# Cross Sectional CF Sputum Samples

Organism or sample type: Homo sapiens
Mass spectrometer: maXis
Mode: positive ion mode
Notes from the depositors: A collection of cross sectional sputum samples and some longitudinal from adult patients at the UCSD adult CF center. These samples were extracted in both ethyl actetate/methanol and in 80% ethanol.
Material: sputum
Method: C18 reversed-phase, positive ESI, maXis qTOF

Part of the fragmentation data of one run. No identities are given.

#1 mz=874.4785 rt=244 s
50-100% | 659.408, 660.412, 874.484
15-50% | 136.044, 571.328, 641.392, 642.407, 661.414, 670.417, 720.403, 725.434, 739.435, 870.532, 871.534

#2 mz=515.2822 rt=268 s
50-100% | 257.114
15-50% | 86.061, 231.155, 285.111, 286.106, 352.113
4-15% | 98.022, 132.052, 144.059, 172.058, 227.154, 287.110, 309.200, 327.167

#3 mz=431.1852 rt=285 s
50-100% | 431.187
15-50% | 375.118
4-15% | 96.973, 121.067, 133.037, 143.086, 175.088, 190.018, 198.060, 225.089, 272.043, 299.084, 310.916, 392.234

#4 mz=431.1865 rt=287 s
50-100% | 431.187
4-15% | 72.962, 83.012, 104.021, 122.027, 158.072, 204.119, 255.037, 257.137, 332.145, 353.312, 373.171, 377.130, 401.167

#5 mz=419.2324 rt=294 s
50-100% | 419.232
15-50% | 108.018
4-15% | 84.042, 145.998, 159.978, 161.038, 189.014, 222.920, 243.047, 244.253, 257.080, 280.986, 311.217, 405.743

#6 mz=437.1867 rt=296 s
50-100% | 437.188
4-15% | 91.014, 99.019, 110.036, 130.063, 153.048, 173.050, 176.985, 259.915, 297.124, 332.917, 338.084, 340.930, 419.212

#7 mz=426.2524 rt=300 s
50-100% | 285.227
15-50% | 89.022, 95.051, 135.088, 211.184, 229.195, 254.235, 286.230
4-15% | 97.066, 153.065, 212.190, 285.267, 301.129, 319.147

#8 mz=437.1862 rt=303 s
50-100% | 437.185
15-50% | 172.014, 190.024, 303.107
4-15% | 130.999, 157.081, 166.060, 172.036, 245.103, 298.874, 303.149, 304.105, 306.118, 331.089

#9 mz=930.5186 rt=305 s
50-100% | 358.161
15-50% | 359.166, 437.191
4-15% | 147.049, 212.079, 261.106, 340.150, 343.184, 358.216, 438.181, 471.242, 519.248, 519.310, 602.666

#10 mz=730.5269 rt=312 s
50-100% | 184.050, 316.308
15-50% | 317.312
4-15% | 98.951, 120.047, 121.904, 185.146, 224.156, 230.955, 307.256, 316.346, 318.281, 437.180, 682.230

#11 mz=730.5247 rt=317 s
50-100% | 316.309
15-50% | 317.312
4-15% | 184.050
0-4% | 437.187

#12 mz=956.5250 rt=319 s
50-100% | 542.316
15-50% | 483.243, 543.320
4-15% | 146.956, 184.055, 484.250, 542.391, 544.326
0-4% | 285.859, 482.318, 540.245, 542.160, 545.252, 616.173

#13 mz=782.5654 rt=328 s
50-100% | 184.050
15-50% | 518.314
4-15% | 103.042, 118.952, 124.970, 185.050, 313.261, 365.121, 459.237, 496.332, 519.328, 520.357, 542.314, 725.560

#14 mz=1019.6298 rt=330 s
50-100% | 184.050, 496.333
15-50% | 497.340, 569.258
4-15% | 86.060, 339.279, 481.218, 498.339, 518.312, 519.322, 524.291, 568.255, 707.538, 956.501

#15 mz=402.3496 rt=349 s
50-100% | 283.247
15-50% | 284.252
4-15% | 85.066, 97.067, 98.949, 133.040, 151.064, 151.099, 163.058, 209.063, 283.906, 400.303, 400.332, 402.344

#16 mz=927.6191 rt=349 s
50-100% | 464.307, 530.348
15-50% | 465.315, 466.310, 466.356, 471.273, 508.369, 528.337, 531.356, 532.342, 923.023
4-15% | 117.055, 132.073, 450.324

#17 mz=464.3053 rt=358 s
50-100% | 292.283
15-50% | 133.055, 159.801, 231.076, 270.298, 293.332, 310.296
4-15% | 83.042, 140.044, 208.187, 242.257, 293.290, 357.333, 359.135

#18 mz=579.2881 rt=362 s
50-100% | 301.124
15-50% | 184.047
4-15% | 106.031, 109.066, 253.110, 267.244, 283.176, 302.123, 303.230, 306.187, 405.239, 406.203, 438.780, 494.121

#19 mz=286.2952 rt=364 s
50-100% | 284.318
4-15% | 88.036, 96.047, 105.036, 117.032, 169.068, 176.055, 190.054, 212.770, 215.038, 242.096

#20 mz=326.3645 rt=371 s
50-100% | 326.365
15-50% | 186.198
4-15% | 123.053, 130.040, 143.829, 147.054, 177.135, 187.087, 187.200, 202.062, 213.115, 258.743, 307.263, 310.299

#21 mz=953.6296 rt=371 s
50-100% | 488.303
15-50% | 489.306, 725.551
4-15% | 204.063, 355.231, 366.132, 427.246, 445.257, 490.323, 546.341, 572.357, 726.557, 727.573, 810.583

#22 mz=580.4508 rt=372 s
50-100% | 270.265
15-50% | 78.930, 147.100, 270.297, 274.070, 321.192, 580.448
4-15% | 89.022, 203.117, 269.263, 270.226, 299.269, 303.071, 319.214

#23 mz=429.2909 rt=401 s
50-100% | 429.289
4-15% | 81.027, 92.021, 95.050, 99.988, 106.037, 123.048, 145.096, 163.084, 172.096, 233.035, 270.206, 426.488, 427.286

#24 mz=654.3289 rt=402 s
50-100% | 581.240, 637.306, 638.304
15-50% | 129.026, 149.106, 178.108, 228.133, 283.819, 295.102, 301.057, 319.247, 393.076, 525.169, 582.244

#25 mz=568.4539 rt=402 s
50-100% | 298.296, 568.451
15-50% | 169.062, 197.060
4-15% | 88.038, 151.981, 161.109, 170.065, 183.080, 241.089, 299.300, 326.299, 327.323, 548.379

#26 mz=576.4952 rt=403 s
50-100% | 298.297, 576.492
15-50% | 184.049, 219.155, 220.157, 259.148, 299.299
4-15% | 79.986, 104.073, 132.867, 191.113, 219.195, 258.101, 316.307

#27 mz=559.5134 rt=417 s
50-100% | 559.510
15-50% | 104.071
4-15% | 51.968, 84.007, 107.051, 141.062, 181.004, 184.054, 226.149, 245.121, 263.216, 348.347, 352.725, 459.269

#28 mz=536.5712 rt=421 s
50-100% | 536.572
15-50% | 282.263
4-15% | 83.024, 102.053, 193.061, 264.251, 271.313, 281.285, 283.268, 284.278, 363.374, 490.451, 492.547, 534.546

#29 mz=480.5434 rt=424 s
50-100% | 480.542
4-15% | 84.991, 228.212, 256.246, 257.246, 270.273
0-4% | 100.028, 100.052, 194.942, 223.110, 228.243, 241.199, 284.276, 296.227

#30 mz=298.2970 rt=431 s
50-100% | 298.294
15-50% | 256.244
4-15% | 84.006, 95.054, 102.058, 109.066, 130.088, 133.069, 174.082, 186.160, 238.091, 243.230, 280.287, 295.827

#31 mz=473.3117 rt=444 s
50-100% | 249.049, 305.117, 361.183
15-50% | 362.189
4-15% | 147.091, 148.095, 154.997, 162.031, 174.032, 229.085, 306.120, 361.238, 363.184, 471.307

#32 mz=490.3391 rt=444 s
50-100% | 361.182
15-50% | 305.116, 362.183, 417.247, 473.315
4-15% | 97.065, 147.088, 234.239, 249.049, 250.055, 270.301, 306.118, 361.250, 487.357

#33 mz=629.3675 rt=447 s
50-100% | 629.372
4-15% | 180.985, 224.049, 227.026, 255.174, 278.044, 283.265, 315.041, 319.222, 362.178, 395.208, 497.270, 508.565, 563.468

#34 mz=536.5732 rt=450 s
50-100% | 264.253, 536.572
15-50% | 104.073, 265.257, 282.263, 284.280, 534.589
4-15% | 127.114, 167.034, 184.048, 252.261, 299.047, 299.290, 508.543

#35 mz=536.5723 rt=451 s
50-100% | 264.255, 536.572
15-50% | 265.255, 282.268
4-15% | 104.073, 185.163, 210.168, 217.175, 252.258, 266.264, 267.061, 284.277, 299.048, 299.292

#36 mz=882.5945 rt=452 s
50-100% | 184.051, 882.592
15-50% | 219.105, 283.007, 325.081, 451.367
4-15% | 217.083, 217.128, 220.132, 685.431, 728.535, 757.526, 780.545, 880.477

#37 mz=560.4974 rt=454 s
50-100% | 560.498
15-50% | 104.072
4-15% | 86.058, 110.069, 128.920, 137.101, 184.049, 184.080, 191.042, 209.097, 227.182, 440.653, 454.260, 522.512

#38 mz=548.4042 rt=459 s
50-100% | 376.385
15-50% | 377.389, 394.397
4-15% | 98.949, 162.024, 202.874, 216.904, 236.218, 298.336, 392.188, 395.300, 395.470, 396.403, 474.369

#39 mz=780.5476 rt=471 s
50-100% | 184.050
4-15% | 124.970, 387.280, 605.553, 780.548
0-4% | 87.040, 146.960, 155.052, 184.088, 390.317, 392.281, 524.877, 547.342, 721.477
